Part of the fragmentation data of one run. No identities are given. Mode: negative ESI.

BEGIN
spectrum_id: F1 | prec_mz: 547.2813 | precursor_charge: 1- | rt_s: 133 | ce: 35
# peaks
53.9214; 50,
485.2810; 999
END

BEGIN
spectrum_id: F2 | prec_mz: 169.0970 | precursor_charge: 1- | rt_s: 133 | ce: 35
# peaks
66.0332; 28,
71.0122; 89,
81.0329; 52,
125.0590; 27,
125.0958; 60,
126.0908; 45,
140.0699; 35,
142.1226; 35,
152.1066; 20,
169.0969; 999
END

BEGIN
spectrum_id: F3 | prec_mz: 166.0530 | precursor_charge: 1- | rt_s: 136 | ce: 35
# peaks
65.9969; 147,
68.9939; 101,
71.0122; 117,
79.9556; 115,
81.0329; 219,
81.9516; 999,
125.0950; 186,
126.0178; 163,
153.0055; 112
END

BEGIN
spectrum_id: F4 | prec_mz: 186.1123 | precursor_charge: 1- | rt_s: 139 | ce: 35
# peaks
97.0644; 68,
115.9603; 20,
123.0801; 33,
125.0957; 999,
126.0993; 33,
142.1221; 71,
143.0700; 21,
168.1017; 45,
186.1123; 761
END

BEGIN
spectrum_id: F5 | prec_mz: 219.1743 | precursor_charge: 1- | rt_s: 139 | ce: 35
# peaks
219.0793; 11,
219.1310; 10,
219.1746; 999,
219.2590; 13
END

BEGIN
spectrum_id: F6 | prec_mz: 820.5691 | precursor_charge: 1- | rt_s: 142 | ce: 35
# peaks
78.9575; 202,
124.9995; 503,
152.9946; 93,
163.0154; 64,
179.0101; 74,
181.0257; 30,
253.2164; 31,
255.2322; 999,
279.2323; 31,
281.2479; 913
END

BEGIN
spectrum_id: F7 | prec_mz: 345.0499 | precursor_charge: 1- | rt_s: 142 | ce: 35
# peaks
67.3651; 639,
91.2392; 715,
91.2443; 999,
97.0542; 619,
151.7489; 681,
162.2872; 705,
175.0488; 559,
196.3228; 642,
253.6964; 640,
257.9968; 689
END

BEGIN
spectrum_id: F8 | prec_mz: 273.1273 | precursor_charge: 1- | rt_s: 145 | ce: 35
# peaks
61.9867; 423,
62.9627; 751,
65.9100; 338,
93.0330; 749,
109.0044; 420,
114.0544; 999,
158.0269; 569,
161.1988; 370,
182.8324; 357
END

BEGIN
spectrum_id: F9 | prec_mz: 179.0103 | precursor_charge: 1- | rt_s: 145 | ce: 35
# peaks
78.9575; 206,
148.9996; 999,
179.0098; 99
END

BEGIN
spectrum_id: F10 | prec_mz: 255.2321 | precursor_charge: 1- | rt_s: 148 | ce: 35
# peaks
255.1339; 7,
255.1755; 9,
255.2322; 999,
255.3468; 10
END

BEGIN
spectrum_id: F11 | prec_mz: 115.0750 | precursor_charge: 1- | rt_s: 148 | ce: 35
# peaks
68.9943; 46,
71.0124; 246,
71.0487; 28,
87.0436; 12,
92.9056; 10,
115.0751; 999
END

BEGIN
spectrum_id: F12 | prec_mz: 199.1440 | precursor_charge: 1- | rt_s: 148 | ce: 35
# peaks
58.9924; 62,
68.9943; 94,
128.9954; 344,
135.0437; 49,
146.9863; 46,
181.1333; 999,
182.1366; 39,
199.1455; 29
END

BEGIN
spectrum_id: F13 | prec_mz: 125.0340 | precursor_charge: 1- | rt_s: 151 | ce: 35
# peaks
62.9295; 67,
69.0328; 79,
81.0331; 94,
83.9895; 99,
92.9879; 73,
97.0276; 115,
125.0342; 999
END

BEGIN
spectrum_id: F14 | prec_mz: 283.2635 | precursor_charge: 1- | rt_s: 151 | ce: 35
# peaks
283.1400; 12,
283.2130; 11,
283.2635; 999,
283.3293; 12
END

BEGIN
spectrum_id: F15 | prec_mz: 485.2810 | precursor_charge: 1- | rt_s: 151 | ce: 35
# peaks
53.9185; 11,
53.9215; 49,
469.2478; 7,
485.2812; 999
END

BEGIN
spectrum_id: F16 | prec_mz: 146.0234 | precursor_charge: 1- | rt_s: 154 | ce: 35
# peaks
53.0232; 229,
85.0281; 413,
87.0073; 999,
99.0074; 598
END

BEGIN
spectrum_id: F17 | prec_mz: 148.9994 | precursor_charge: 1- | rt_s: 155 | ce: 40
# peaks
78.9576; 838,
96.9680; 35,
148.9996; 999
END

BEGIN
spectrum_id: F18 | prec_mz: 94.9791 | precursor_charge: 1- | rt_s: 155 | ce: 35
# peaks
76.9686; 999,
94.9791; 785
END

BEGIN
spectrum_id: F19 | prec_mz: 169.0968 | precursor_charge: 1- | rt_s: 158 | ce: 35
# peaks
65.9970; 63,
71.0123; 91,
82.0283; 26,
108.0800; 74,
125.0343; 57,
125.0955; 64,
126.0183; 29,
126.0909; 75,
142.1219; 38,
169.0969; 999
END

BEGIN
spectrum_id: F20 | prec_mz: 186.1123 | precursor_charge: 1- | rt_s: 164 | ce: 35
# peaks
87.0437; 63,
97.0645; 47,
123.0801; 22,
125.0957; 999,
126.0990; 39,
142.1221; 70,
143.0699; 22,
168.1015; 36,
186.1124; 723
END

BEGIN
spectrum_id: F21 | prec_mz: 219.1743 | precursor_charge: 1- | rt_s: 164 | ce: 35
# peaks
219.0816; 12,
219.1178; 5,
219.1399; 11,
219.1746; 999,
219.2191; 10,
219.2560; 12
END

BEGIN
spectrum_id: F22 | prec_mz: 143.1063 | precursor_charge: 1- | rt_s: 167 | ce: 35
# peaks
65.9854; 25,
74.0233; 27,
78.9986; 60,
83.0487; 27,
99.0435; 91,
99.0804; 28,
99.9243; 51,
100.0210; 47,
100.0753; 31,
143.1063; 999
END

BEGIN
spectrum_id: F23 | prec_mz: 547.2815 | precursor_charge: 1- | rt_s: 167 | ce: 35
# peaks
53.9215; 48,
485.2813; 999
END

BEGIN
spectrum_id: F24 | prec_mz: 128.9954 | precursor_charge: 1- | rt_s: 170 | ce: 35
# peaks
59.0126; 704,
87.0436; 509,
99.0073; 999,
110.9648; 385
END

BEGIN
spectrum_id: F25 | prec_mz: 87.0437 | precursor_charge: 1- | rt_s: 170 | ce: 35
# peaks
67.0312; 11,
67.0347; 10,
87.0437; 999
END

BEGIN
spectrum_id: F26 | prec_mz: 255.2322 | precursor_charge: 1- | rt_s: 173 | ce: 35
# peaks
255.0874; 7,
255.1396; 5,
255.2322; 999,
255.2887; 11
END

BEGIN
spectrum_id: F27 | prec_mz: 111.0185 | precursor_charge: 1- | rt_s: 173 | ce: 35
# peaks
67.0175; 62,
108.9245; 34,
111.0186; 999
END

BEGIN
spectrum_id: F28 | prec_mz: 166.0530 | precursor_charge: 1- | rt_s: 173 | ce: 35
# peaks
68.9942; 89,
69.9977; 65,
71.0121; 70,
81.9517; 999,
96.0437; 145,
96.9584; 89,
119.1471; 65,
124.0749; 175,
150.9873; 151,
153.0050; 82
END

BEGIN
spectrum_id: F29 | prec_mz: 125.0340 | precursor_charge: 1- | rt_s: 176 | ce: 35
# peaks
83.9900; 152,
95.9606; 126,
96.9586; 527,
105.0599; 115,
108.0718; 162,
119.1178; 118,
125.0342; 999
END

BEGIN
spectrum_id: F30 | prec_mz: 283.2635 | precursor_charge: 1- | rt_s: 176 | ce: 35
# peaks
166.0524; 6,
283.2635; 999
END

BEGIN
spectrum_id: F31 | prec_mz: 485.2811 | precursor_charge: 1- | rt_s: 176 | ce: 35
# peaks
53.9186; 12,
53.9215; 49,
311.1672; 7,
327.8741; 6,
342.0692; 6,
402.2031; 6,
402.7777; 5,
485.2812; 999
END

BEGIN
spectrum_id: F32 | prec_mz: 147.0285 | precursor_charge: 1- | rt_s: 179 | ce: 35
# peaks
59.0125; 428,
87.0072; 562,
147.0278; 999
END

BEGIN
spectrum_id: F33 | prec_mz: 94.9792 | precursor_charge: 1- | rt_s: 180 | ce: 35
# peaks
76.9686; 999,
94.9791; 681
END

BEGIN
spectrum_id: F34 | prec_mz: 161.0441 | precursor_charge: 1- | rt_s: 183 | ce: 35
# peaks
80.0456; 267,
88.0387; 357,
92.9236; 222,
96.9645; 417,
119.0235; 999,
120.0444; 391,
135.9432; 225
END

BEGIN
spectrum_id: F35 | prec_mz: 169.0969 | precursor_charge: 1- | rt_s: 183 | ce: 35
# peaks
71.0123; 70,
82.0282; 43,
93.9036; 34,
96.9582; 53,
125.0340; 44,
125.0956; 93,
126.0910; 55,
142.1217; 39,
150.9873; 155,
169.0969; 999
END

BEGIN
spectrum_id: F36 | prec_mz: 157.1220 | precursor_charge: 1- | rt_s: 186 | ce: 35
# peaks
53.0567; 24,
66.9350; 27,
86.0597; 149,
90.9699; 154,
97.0649; 28,
112.0389; 151,
113.0592; 147,
113.0962; 49,
114.0541; 45,
157.1220; 999
END

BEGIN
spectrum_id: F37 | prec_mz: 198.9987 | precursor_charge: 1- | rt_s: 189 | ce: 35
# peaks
58.9925; 209,
68.9943; 255,
128.9955; 999,
146.9863; 141,
155.1064; 37,
180.9434; 33,
181.1333; 221
END

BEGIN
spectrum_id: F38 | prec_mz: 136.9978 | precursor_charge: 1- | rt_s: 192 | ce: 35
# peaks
65.9971; 999,
79.9558; 297,
80.9635; 90,
93.0332; 85,
93.0444; 550,
94.0284; 663,
94.9790; 190,
111.9360; 203,
123.0311; 126,
136.9979; 655
END

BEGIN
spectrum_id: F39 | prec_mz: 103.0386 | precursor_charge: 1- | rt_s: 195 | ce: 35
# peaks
57.0332; 457,
59.0125; 27,
60.0077; 68,
85.0279; 29,
101.0231; 32,
103.0386; 999
END

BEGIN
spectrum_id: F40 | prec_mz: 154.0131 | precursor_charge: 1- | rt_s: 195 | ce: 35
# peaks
54.8998; 160,
59.0124; 195,
67.0175; 220,
97.9995; 295,
111.0076; 999,
111.0187; 589,
111.0440; 318,
119.9854; 203,
133.8700; 167,
148.1676; 222
END

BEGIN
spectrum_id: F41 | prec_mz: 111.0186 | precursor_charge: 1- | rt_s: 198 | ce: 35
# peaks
53.0000; 7,
67.0174; 15,
68.0127; 10,
83.0123; 21,
111.0186; 999
END

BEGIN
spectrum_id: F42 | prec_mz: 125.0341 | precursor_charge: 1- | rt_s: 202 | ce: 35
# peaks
62.9627; 457,
68.9231; 339,
73.0926; 378,
79.0223; 383,
125.0343; 999
END

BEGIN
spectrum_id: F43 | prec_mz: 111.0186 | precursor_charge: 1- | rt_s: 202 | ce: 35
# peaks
54.0234; 47,
68.9943; 999,
69.0332; 135,
72.0555; 52
END

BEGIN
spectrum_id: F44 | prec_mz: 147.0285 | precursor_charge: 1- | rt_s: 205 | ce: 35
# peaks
59.0124; 380,
87.0071; 999,
147.0281; 842
END

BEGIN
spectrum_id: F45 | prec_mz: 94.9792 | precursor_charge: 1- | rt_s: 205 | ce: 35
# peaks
76.9686; 999,
94.9791; 635
END

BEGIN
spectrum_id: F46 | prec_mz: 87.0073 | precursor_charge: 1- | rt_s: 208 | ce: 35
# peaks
56.3852; 44,
59.0124; 151,
71.3255; 52,
74.5759; 55,
83.1993; 51,
87.0074; 999
END

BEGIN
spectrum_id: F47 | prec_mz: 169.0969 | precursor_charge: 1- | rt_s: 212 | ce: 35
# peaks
71.0124; 42,
81.9518; 41,
125.0958; 99,
131.0716; 36,
136.8745; 34,
150.9884; 48,
169.0970; 999
END

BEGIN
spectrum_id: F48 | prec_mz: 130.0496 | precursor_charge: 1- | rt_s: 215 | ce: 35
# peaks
88.0390; 999,
89.0424; 26,
130.0496; 102
END

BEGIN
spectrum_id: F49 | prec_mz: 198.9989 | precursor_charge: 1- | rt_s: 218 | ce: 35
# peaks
58.9925; 224,
68.9943; 278,
128.9955; 999,
146.9862; 172,
180.9428; 32,
181.1338; 38
END

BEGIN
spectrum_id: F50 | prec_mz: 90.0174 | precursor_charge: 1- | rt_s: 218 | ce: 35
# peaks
57.0409; 88,
73.9772; 98,
74.9893; 270,
90.0174; 999
END

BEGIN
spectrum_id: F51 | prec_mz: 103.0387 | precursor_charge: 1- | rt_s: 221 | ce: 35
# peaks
57.0332; 456,
59.0124; 522,
59.0488; 13,
60.0077; 141,
85.0284; 13,
101.0230; 28,
103.0386; 999
END

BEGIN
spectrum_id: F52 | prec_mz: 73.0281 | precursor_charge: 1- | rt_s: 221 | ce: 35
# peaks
72.9916; 21,
73.0281; 999
END

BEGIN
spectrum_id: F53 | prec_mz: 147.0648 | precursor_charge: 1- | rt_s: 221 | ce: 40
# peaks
59.0124; 999,
60.0298; 146,
70.0286; 154,
71.0122; 172,
85.0280; 279,
87.0070; 416,
147.0643; 344
END

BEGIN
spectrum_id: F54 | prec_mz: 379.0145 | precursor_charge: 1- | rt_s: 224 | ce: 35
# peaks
58.0045; 24,
59.0124; 291,
71.0124; 213,
72.9916; 22,
89.0013; 24,
89.0230; 999,
89.0468; 21,
117.0179; 389,
135.0285; 42,
166.0532; 30
END

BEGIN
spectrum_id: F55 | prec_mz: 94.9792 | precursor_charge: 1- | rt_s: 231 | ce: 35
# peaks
76.9686; 999,
94.9791; 620
END

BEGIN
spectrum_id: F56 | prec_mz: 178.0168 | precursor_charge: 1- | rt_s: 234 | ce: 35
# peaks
60.9916; 25,
70.0284; 123,
79.9559; 101,
80.9637; 270,
106.9794; 126,
121.9905; 30,
133.9901; 22,
148.9994; 19,
150.0217; 145,
178.0166; 999
END

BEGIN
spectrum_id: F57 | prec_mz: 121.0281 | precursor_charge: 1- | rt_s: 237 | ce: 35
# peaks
54.0825; 10,
93.0331; 76,
108.0203; 32,
121.0281; 999
END

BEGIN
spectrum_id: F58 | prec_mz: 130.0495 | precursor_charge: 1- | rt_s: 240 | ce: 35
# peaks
58.0284; 83,
87.0436; 23,
88.0390; 999,
88.0606; 22,
89.0425; 32,
130.0494; 104
END

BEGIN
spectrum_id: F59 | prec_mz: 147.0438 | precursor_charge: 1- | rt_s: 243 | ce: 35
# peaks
57.0332; 243,
59.0124; 999,
70.0284; 490,
81.9017; 188,
85.0279; 650,
87.0074; 528,
101.0591; 213,
103.0021; 203,
120.0654; 662,
129.0179; 241
END

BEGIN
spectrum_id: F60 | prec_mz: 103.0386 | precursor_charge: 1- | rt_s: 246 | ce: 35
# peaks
57.0331; 38,
59.0124; 999,
60.0077; 36,
73.0280; 129,
103.0386; 277
END

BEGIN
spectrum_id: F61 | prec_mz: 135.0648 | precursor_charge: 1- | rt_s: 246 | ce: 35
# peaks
55.0175; 67,
69.0331; 92,
71.0124; 76,
85.0280; 176,
87.0437; 999,
87.0651; 23,
90.9698; 27,
103.0387; 28,
109.9406; 119,
135.0647; 136
END

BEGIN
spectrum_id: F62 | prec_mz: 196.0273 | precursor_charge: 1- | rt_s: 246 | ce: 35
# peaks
79.9557; 75,
80.9637; 26,
102.0544; 11,
106.9794; 89,
109.0392; 21,
124.0060; 429,
142.1131; 12,
152.0009; 277,
153.0307; 13,
196.0273; 999
END

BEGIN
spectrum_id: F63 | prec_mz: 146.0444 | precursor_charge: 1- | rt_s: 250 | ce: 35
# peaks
58.0285; 220,
59.0124; 356,
74.0232; 357,
85.0282; 185,
87.0075; 236,
102.0545; 816,
146.0443; 999
END

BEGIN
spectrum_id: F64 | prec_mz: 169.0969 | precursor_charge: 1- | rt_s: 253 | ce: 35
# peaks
71.0124; 88,
79.0954; 25,
125.0338; 65,
125.0957; 200,
147.9995; 26,
165.1264; 35,
169.0970; 999
END

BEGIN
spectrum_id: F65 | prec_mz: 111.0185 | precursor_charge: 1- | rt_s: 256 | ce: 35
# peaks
67.0286; 74,
83.0125; 105,
111.0185; 999
END

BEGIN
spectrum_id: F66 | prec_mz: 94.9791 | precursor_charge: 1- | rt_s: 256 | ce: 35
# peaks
76.9686; 999,
94.9791; 546
END

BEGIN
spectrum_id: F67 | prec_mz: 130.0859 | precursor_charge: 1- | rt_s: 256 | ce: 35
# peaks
58.0284; 17,
87.0435; 11,
88.0389; 138,
130.0859; 999
END

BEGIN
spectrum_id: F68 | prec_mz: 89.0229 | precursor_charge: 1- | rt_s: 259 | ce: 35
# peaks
71.0123; 29,
87.0073; 17,
89.0230; 999
END

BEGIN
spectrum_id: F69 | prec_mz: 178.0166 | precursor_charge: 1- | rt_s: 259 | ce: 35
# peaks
70.0284; 110,
79.9558; 97,
80.9637; 245,
94.9793; 20,
106.9794; 131,
121.9905; 22,
133.9902; 17,
134.0340; 31,
150.0216; 125,
178.0166; 999
END

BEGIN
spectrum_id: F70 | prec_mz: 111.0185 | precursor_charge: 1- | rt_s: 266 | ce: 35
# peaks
58.5807; 76,
68.9944; 999,
69.0331; 88,
70.1993; 80,
71.2258; 87,
75.5874; 78,
88.7252; 70,
91.2399; 80,
99.6962; 71,
108.4924; 75
END

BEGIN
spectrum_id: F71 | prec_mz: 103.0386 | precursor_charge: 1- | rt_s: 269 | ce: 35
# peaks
57.0332; 50,
59.0124; 430,
59.0237; 193,
60.0077; 72,
73.0280; 999,
103.0386; 307
END

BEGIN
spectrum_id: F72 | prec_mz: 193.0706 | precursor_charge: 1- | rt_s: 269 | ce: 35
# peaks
59.0124; 427,
71.0124; 509,
72.9915; 104,
73.0281; 253,
83.0125; 251,
85.0280; 420,
99.0071; 117,
101.0229; 999,
113.0230; 180,
118.0294; 966
END

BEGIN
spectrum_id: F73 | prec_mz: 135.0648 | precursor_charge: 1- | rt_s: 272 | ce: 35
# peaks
55.0175; 64,
69.0332; 95,
71.0125; 75,
85.0281; 165,
87.0437; 999,
88.0469; 35,
90.9699; 46,
94.9793; 28,
109.9406; 165,
135.0649; 156
END

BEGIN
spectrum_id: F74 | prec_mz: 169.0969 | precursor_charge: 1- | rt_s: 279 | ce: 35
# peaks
70.9693; 23,
71.0124; 78,
81.0310; 22,
125.0336; 27,
125.0959; 89,
130.0860; 103,
169.0969; 999
END

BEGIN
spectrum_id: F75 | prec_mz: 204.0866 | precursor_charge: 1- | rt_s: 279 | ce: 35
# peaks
60.9917; 999,
61.0191; 214,
61.9869; 34,
88.0390; 43,
118.0297; 25,
132.0647; 26
END

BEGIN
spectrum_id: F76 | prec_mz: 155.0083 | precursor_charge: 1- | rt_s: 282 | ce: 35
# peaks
111.0186; 999,
112.0219; 69
END

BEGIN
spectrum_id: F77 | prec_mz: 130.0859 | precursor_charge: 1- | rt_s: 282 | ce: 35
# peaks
130.0408; 19,
130.0518; 9,
130.0859; 999,
130.1062; 14,
130.1245; 17
END

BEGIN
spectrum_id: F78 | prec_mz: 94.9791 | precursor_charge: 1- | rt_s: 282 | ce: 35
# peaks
76.9685; 999,
94.9791; 584
END

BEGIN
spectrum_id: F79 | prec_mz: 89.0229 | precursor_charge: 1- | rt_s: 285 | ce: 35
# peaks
58.0099; 6,
64.9139; 6,
71.0124; 27,
87.0073; 20,
89.0230; 999
END

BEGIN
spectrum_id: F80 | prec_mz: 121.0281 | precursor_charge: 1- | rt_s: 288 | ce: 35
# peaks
59.0123; 19,
93.0331; 74,
108.0203; 27,
121.0280; 999
END

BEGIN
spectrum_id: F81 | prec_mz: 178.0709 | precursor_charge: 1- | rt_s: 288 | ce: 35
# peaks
60.9917; 999,
61.9869; 57,
116.0703; 63
END

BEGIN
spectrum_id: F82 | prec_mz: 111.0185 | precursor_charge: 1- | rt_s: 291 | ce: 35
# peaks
52.7899; 39,
67.0286; 44,
74.5545; 40,
83.0122; 85,
91.2420; 65,
111.0186; 999
END

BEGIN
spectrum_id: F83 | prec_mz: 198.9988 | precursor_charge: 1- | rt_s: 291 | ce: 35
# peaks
58.9925; 241,
68.9943; 247,
70.0284; 42,
128.9955; 999,
130.9910; 27,
146.9861; 147,
155.1065; 21
END

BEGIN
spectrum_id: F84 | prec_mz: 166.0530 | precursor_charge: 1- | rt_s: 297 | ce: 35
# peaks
68.9943; 60,
79.9559; 333,
80.9638; 26,
166.0530; 999
END

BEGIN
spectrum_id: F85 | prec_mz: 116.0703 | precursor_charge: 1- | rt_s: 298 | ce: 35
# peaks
59.0125; 134,
59.9839; 999,
60.9917; 240,
72.0442; 108,
72.9685; 108,
73.0281; 251,
74.0233; 889,
86.0233; 133,
98.0233; 173,
116.0702; 397
END

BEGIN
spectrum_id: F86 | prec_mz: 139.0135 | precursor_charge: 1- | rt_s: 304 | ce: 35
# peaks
67.0288; 77,
95.0236; 999,
96.0268; 27
END

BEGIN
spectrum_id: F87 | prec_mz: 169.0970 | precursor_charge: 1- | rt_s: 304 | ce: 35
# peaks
69.8905; 32,
71.0123; 52,
82.0280; 51,
113.9554; 35,
125.0955; 116,
126.0295; 92,
161.7988; 34,
169.0968; 999
END

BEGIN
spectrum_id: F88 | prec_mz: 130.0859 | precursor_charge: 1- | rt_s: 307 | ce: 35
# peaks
59.0237; 19,
86.0597; 8,
87.0436; 10,
112.0391; 9,
130.0859; 999
END

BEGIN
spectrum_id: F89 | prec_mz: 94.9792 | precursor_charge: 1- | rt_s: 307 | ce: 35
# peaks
76.9686; 999,
94.9791; 529
END

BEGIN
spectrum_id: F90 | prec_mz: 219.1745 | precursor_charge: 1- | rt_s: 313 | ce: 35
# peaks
219.0915; 14,
219.1399; 7,
219.1746; 999,
219.2105; 8,
219.2169; 8,
219.2486; 5,
219.2692; 7
END

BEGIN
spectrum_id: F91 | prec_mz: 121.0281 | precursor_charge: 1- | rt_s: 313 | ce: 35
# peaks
54.0452; 19,
59.0125; 19,
71.0124; 46,
74.0307; 19,
89.0225; 26,
93.0331; 83,
121.0280; 999
END

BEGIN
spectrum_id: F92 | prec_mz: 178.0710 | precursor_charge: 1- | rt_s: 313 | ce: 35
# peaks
60.9917; 999,
116.0704; 66
END

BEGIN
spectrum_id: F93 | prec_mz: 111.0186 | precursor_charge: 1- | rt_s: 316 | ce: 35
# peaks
56.9520; 103,
83.0122; 780,
98.0522; 106,
106.9879; 117,
111.0185; 999
END

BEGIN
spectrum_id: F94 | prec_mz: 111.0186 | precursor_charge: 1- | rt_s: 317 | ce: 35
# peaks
61.0362; 64,
68.9943; 999
END

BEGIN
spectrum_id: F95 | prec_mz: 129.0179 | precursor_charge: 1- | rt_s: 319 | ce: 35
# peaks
52.0397; 25,
57.0332; 427,
58.9925; 999,
67.0175; 936,
68.9943; 921,
83.0123; 69,
85.0280; 277,
86.0596; 35,
112.0392; 37,
129.0175; 92
END

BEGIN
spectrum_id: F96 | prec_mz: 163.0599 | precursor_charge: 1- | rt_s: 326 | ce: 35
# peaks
59.0124; 80,
71.0124; 318,
73.0280; 90,
83.0124; 125,
85.0280; 178,
89.0227; 58,
101.0230; 999,
113.0230; 348,
131.0334; 78,
163.0599; 522
END

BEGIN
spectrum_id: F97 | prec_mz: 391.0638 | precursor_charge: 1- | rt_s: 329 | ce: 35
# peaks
57.0332; 41,
62.9627; 153,
71.0124; 21,
80.9731; 32,
85.0280; 79,
129.0179; 625,
191.0186; 86,
199.0366; 999
END

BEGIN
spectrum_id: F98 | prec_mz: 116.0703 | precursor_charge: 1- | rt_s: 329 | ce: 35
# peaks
59.0123; 11,
59.9839; 7,
60.9917; 17,
71.0123; 6,
73.0280; 19,
74.0233; 7,
98.0231; 9,
116.0703; 999
END

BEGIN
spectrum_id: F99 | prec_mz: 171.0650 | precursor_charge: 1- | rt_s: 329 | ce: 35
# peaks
58.0285; 88,
70.0282; 59,
71.0125; 50,
76.9688; 48,
111.0552; 51,
114.0185; 80,
129.0908; 58,
154.9462; 999,
155.0449; 163,
155.9461; 107
END

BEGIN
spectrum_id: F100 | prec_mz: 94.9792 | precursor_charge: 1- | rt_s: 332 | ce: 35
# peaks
76.9686; 999,
94.9791; 562
END

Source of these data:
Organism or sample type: Mus musculus
MS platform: Thermo Q Exactive Orbitrap
Preparation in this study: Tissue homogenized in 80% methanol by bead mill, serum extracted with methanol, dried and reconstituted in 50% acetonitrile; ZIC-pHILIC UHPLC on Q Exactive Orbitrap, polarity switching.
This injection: material: fetal brain; time: embryonic day 10; health: normal pregnancy (euglycemic); treatment: 13C-glucose infusion of dam for 3 hours; genotype: wild type dam
Dataset: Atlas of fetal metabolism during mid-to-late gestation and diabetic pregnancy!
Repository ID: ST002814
